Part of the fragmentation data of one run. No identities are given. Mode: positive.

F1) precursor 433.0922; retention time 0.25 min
367.1110 3
366.1088 17
365.1060 100
267.0450 2
203.0524 6
192.9990 11
185.0426 4
177.0193 7
112.8966 3

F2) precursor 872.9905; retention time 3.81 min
872.9914 100
869.5082 6
863.9903 5
849.4918 4
799.9587 6
799.4454 7
766.9153 10
766.4229 8
750.4161 5
736.4012 8
590.3307 6
571.3293 5
570.3251 5
508.2764 5
503.3037 5
502.2983 5
491.2631 6
456.2825 7
341.1463 5
326.1686 5
276.1663 5
246.1466 7
228.1729 6
228.1314 5
213.1610 10
185.1658 20
147.0765 17
129.1016 33

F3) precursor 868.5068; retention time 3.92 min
868.5063 100
866.4841 9
864.9485 3
758.8923 3
213.1607 4

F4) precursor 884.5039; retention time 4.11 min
884.5019 100
882.4781 4
253.1908 5

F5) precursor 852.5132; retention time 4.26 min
852.5135 100
850.4970 1

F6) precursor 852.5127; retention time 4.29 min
852.5129 100

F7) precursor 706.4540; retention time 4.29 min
706.4535 100
136.0752 1

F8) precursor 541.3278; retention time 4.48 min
492.2665 15
491.2648 21
478.3023 6
464.2784 11
463.2720 12
411.7541 15
411.2475 26
394.2058 7
345.1949 9
344.1955 55
344.1582 5
331.2348 7
261.1570 8
247.1422 22
246.1319 12
245.1284 100
242.1881 9
234.1663 17
233.1656 69
219.1476 19
218.1498 28
217.1327 61
201.1230 8
177.1145 8
129.1033 45
121.0849 9
120.0804 84
86.0970 23

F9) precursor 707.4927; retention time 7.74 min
707.4907 100
184.0741 12
89.0625 3

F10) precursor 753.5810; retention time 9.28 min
753.5870 11
751.5220 12
750.5161 6
695.5162 7
694.5194 12
625.5140 5
624.5129 5
613.5557 4
604.5419 3
571.5292 4
570.5232 8
392.2988 6
361.2711 16
184.0732 100
148.9992 11
146.9846 4
86.0966 4

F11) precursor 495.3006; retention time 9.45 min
495.5683 13
495.2989 100
494.5657 25

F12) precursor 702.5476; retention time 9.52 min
578.5190 13
577.5145 37
576.5109 10
575.5068 25
574.4868 15
573.4866 12
561.5210 9
365.2641 7
364.2606 14
340.2906 17
339.2889 100
313.2697 8
280.2675 5
279.2673 9
266.2622 7
265.2508 7
239.2363 5
184.0726 11
155.0096 8
135.1162 5
123.1198 6
121.1024 6
95.0845 5
83.0883 7

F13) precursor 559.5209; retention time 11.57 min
559.5189 100
226.9523 3
216.9243 3
90.9765 3

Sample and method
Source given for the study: food metagenome
Acquired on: maXis
Preparation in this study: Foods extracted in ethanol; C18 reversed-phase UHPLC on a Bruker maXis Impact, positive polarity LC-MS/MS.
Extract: ethanol
Dose: 10x dilution
Material: food
Method: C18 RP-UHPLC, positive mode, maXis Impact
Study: FOOD Project - Plate 1
Accession: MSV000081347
